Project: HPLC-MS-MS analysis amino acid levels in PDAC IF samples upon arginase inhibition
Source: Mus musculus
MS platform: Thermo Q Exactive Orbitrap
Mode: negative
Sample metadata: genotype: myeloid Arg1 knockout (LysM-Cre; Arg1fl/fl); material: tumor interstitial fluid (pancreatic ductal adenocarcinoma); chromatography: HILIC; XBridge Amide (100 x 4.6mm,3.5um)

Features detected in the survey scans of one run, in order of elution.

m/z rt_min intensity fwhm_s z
138.8901 5.16 5.8e4 24 -
124.9840 5.16 5.0e4 18 -
148.9702 5.16 3.9e4 40 -
62.9853 5.16 3.8e4 28 -
111.9614 5.16 3.7e4 48 -
194.9060 5.16 2.9e4 28 -
112.0153 5.16 2.4e4 38 -
218.8765 5.16 2.0e4 10 -
243.8993 5.18 3.4e5 10 -
143.9915 5.21 2.4e5 47 -
245.8948 5.21 1.3e5 10 -
160.9354 5.21 6.0e4 29 -
364.8435 5.21 5.4e4 12 -
256.9859 5.21 5.2e4 34 -
235.9951 5.21 4.2e4 16 -
449.8211 5.21 3.0e4 10 -
247.9177 5.21 3.0e4 9 -
465.7948 5.21 2.6e4 6 -
337.8240 5.21 2.6e4 15 -
422.8022 5.21 2.3e4 9 -
236.0208 5.21 2.1e4 13 -
91.0303 5.23 4.5e5 71 -
159.9654 5.23 2.2e5 41 -
142.0410 5.23 7.1e4 104 -
164.9381 5.23 6.7e4 16 -
263.0158 5.23 5.6e4 18 -
263.8914 5.23 5.1e4 10 -
348.8694 5.23 4.3e4 9 -
79.0304 5.23 4.2e4 80 -
236.8728 5.23 2.6e4 15 -
119.0395 5.23 2.5e4 10 -
137.9181 5.26 1.2e5 37 -
114.9363 5.26 8.8e4 13 -
109.0043 5.26 5.4e4 91 -
135.9210 5.28 4.9e5 22 -
121.9441 5.28 1.4e5 54 -
233.0400 5.28 3.4e4 9 -
105.9201 5.28 3.0e4 53 -
72.0092 5.28 2.1e4 29 -
132.9465 5.30 4.6e5 34 -
